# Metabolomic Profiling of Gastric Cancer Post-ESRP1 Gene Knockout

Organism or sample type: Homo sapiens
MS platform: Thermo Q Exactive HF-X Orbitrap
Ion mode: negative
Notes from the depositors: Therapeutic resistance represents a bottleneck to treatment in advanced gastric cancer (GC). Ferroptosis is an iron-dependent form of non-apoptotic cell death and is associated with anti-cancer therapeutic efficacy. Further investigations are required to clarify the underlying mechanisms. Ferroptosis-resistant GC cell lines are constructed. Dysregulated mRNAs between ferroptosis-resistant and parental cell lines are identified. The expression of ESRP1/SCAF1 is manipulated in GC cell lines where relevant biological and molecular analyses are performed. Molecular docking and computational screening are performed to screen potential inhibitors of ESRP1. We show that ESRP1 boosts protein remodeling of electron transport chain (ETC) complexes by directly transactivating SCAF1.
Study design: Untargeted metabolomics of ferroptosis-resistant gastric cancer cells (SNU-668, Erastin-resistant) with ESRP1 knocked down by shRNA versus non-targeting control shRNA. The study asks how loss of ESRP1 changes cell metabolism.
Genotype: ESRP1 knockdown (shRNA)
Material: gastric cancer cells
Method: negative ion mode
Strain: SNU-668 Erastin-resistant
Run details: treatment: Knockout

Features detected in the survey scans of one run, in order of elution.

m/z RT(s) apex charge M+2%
272.7950 434 6.9e5 - -
278.8295 434 6.8e5 - -
162.9121 434 5.2e5 - -
489.6628 434 5.2e5 - -
315.7877 434 4.6e5 - -
94.9073 434 4.4e5 - -
431.7044 434 4.2e5 - -
602.5939 434 3.7e5 - -
304.8321 434 3.6e5 - -
617.5597 434 3.4e5 - -
483.6714 434 3.4e5 - -
384.7176 434 3.3e5 - -
302.8351 434 3.0e5 - -
210.8418 435 1.5e6 - -
208.8447 435 1.3e6 - -
427.7104 435 1.2e6 - -
371.7491 435 1.0e6 - -
503.6400 435 8.7e5 - -
294.8033 435 8.7e5 - -
460.6471 435 6.5e5 - -
458.6501 435 6.2e5 - -
276.8323 435 6.0e5 - -
559.6010 435 5.6e5 - -
340.7358 435 5.4e5 - -
586.6205 435 5.1e5 - -
187.9337 435 5.0e5 - -
379.7808 435 5.0e5 - -
158.9844 435 5.0e5 - -
438.7552 435 4.4e5 - -
575.5751 435 4.2e5 - -
94.9066 435 4.0e5 - -
543.6269 435 4.0e5 - -
263.8640 435 3.7e5 - -
499.6454 435 3.2e5 - -
646.5756 435 3.2e5 - -
152.8828 435 3.3e6 - -
150.8857 435 3.2e6 - -
130.9912 435 3.0e6 - -
501.6428 435 7.8e5 - -
145.9488 435 7.8e5 - -
445.6814 435 7.8e5 - -
220.8707 435 7.3e5 - -
340.8094 435 6.7e5 - -
218.8735 435 6.6e5 - -
517.6164 435 6.0e5 - -
410.7476 435 5.4e5 - -
346.7272 435 4.6e5 - -
324.8355 435 4.5e5 - -
563.5950 435 4.4e5 - -
662.5498 435 4.2e5 - -
296.8005 435 4.2e5 - -
214.8795 435 4.1e5 - -
619.5564 435 4.0e5 - -
544.6353 435 3.8e5 - -
621.5540 435 3.7e5 - -
362.7013 435 3.7e5 - -
720.5075 435 3.3e5 - -
191.8543 435 3.3e5 - -
308.7804 435 3.3e5 - -
270.7979 435 2.1e6 - -
146.9987 435 1.7e6 - -
251.8380 435 1.2e6 - -
212.8389 435 8.7e5 - -
383.7287 435 6.9e5 - -
561.5983 435 6.6e5 - -
328.7562 435 6.5e5 - -
608.5118 435 4.5e5 - -
374.6809 435 4.4e5 - -
170.8540 435 4.3e5 - -
386.7148 435 3.8e5 - -
215.8680 435 3.7e5 - -
637.5279 435 3.3e5 - -
547.6211 435 3.1e5 - -
163.8963 436 3.4e6 1 56
268.8009 436 3.1e6 - -
168.8569 436 1.3e6 - -
224.8188 436 1.2e6 - -
154.8799 436 1.1e6 - -
120.9267 436 1.0e6 - -
344.7303 436 9.8e5 - -
146.9720 436 8.4e5 - -
476.6209 436 7.5e5 1 81
416.6657 436 7.3e5 - -
355.7752 436 6.5e5 - -
474.6238 436 6.4e5 - -
158.9780 436 6.0e5 - -
635.5304 436 5.1e5 - -
552.5503 436 5.1e5 - -
518.6053 436 5.0e5 - -
594.5345 436 4.7e5 - -
532.5818 436 4.7e5 - -
420.6597 436 4.7e5 - -
389.7204 436 4.2e5 - -
546.6323 436 4.2e5 - -
462.6441 436 4.1e5 - -
548.5556 436 4.1e5 - -
337.7963 436 4.0e5 - -
244.7871 436 3.9e5 - -
592.5378 436 3.7e5 - -
593.5461 436 3.6e5 - -
606.5142 436 3.3e5 - -
398.6941 436 3.0e5 - -
311.7937 436 3.2e6 - -
309.7966 436 2.6e6 - -
313.7908 436 1.7e6 - -
325.7704 436 1.5e6 - -
226.8159 436 1.5e6 - -
166.8598 436 1.2e6 - -
288.7690 436 1.0e6 - -
534.5792 436 7.6e5 1 64
195.8760 436 7.4e5 - -
243.8991 436 6.3e5 - -
425.7134 436 5.8e5 - -
441.6868 436 5.5e5 - -
236.8447 436 5.0e5 - -
234.8476 436 4.8e5 - -
432.6392 436 4.6e5 - -
490.5973 436 4.6e5 - -
505.6369 436 4.6e5 - -
310.7774 436 4.5e5 - -
404.6854 436 4.4e5 - -
447.6787 436 4.4e5 - -
494.5916 436 4.2e5 - -
119.9065 436 3.9e5 - -
203.8438 436 3.8e5 - -
604.5909 436 3.6e5 - -
521.6109 436 3.5e5 - -
516.6081 436 3.5e5 - -
221.9024 436 3.4e5 - -
480.6148 436 3.4e5 - -
296.8280 436 3.2e5 - -
566.5270 436 3.0e5 - -
399.7023 436 3.0e5 - -
284.7748 437 3.1e6 - -
118.9297 437 2.9e6 - -
286.7719 437 2.3e6 - -
282.7777 437 2.0e6 - -
112.8949 437 1.3e6 - -
342.7332 437 1.2e6 - -
385.7261 437 1.1e6 - -
360.7044 437 9.7e5 - -
138.8744 437 9.1e5 - -
358.7072 437 8.1e5 - -
418.6627 437 7.7e5 - -
519.6137 437 7.1e5 - -
400.6914 437 6.9e5 - -
259.9268 437 6.4e5 - -
492.5949 437 6.0e5 - -
461.6554 437 6.0e5 - -
255.8322 437 5.9e5 - -
304.7429 437 5.6e5 - -
434.6362 437 5.4e5 - -
577.5724 437 5.3e5 - -
610.5087 437 5.3e5 - -
550.5533 437 5.0e5 - -
428.7187 437 4.9e5 - -
184.8309 437 4.8e5 - -
318.7197 437 4.5e5 - -
356.7100 437 4.2e5 - -
403.6969 437 4.1e5 - -
463.6524 437 4.0e5 - -
376.6780 437 3.7e5 - -
159.8778 437 3.6e5 - -
475.6325 437 3.4e5 - -
711.4608 437 3.2e5 - -
271.8063 437 3.1e5 - -
590.6149 437 3.0e5 - -
327.7676 437 2.2e6 - -
300.7487 437 2.0e6 - -
302.7459 437 1.4e6 - -
298.7515 437 1.1e6 - -
352.7893 437 1.0e6 - -
354.7865 437 9.7e5 - -
387.7230 437 8.5e5 - -
228.8130 437 8.2e5 - -
316.7224 437 7.3e5 - -
242.7899 437 6.8e5 - -
119.9711 437 6.4e5 - -
459.6582 437 6.2e5 - -
240.7928 437 5.0e5 - -
359.0749 437 4.3e5 - -
341.7440 437 4.2e5 - -
457.6609 437 4.2e5 - -
164.9372 437 4.1e5 - -
370.7604 437 4.0e5 - -
146.9767 437 3.2e5 - -
653.5017 437 3.1e5 - -
612.5060 437 3.0e5 - -
137.9170 438 2.7e6 - -
193.8789 438 1.1e6 - -
269.8091 438 7.2e5 - -
343.7413 438 6.8e5 - -
267.8120 438 6.5e5 - -
401.6998 438 6.1e5 - -
345.7385 438 5.4e5 - -
182.8338 438 5.2e5 - -
486.6771 438 4.7e5 - -
579.5691 438 4.3e5 - -
158.8620 438 3.4e5 - -
220.8981 438 6.8e5 - -
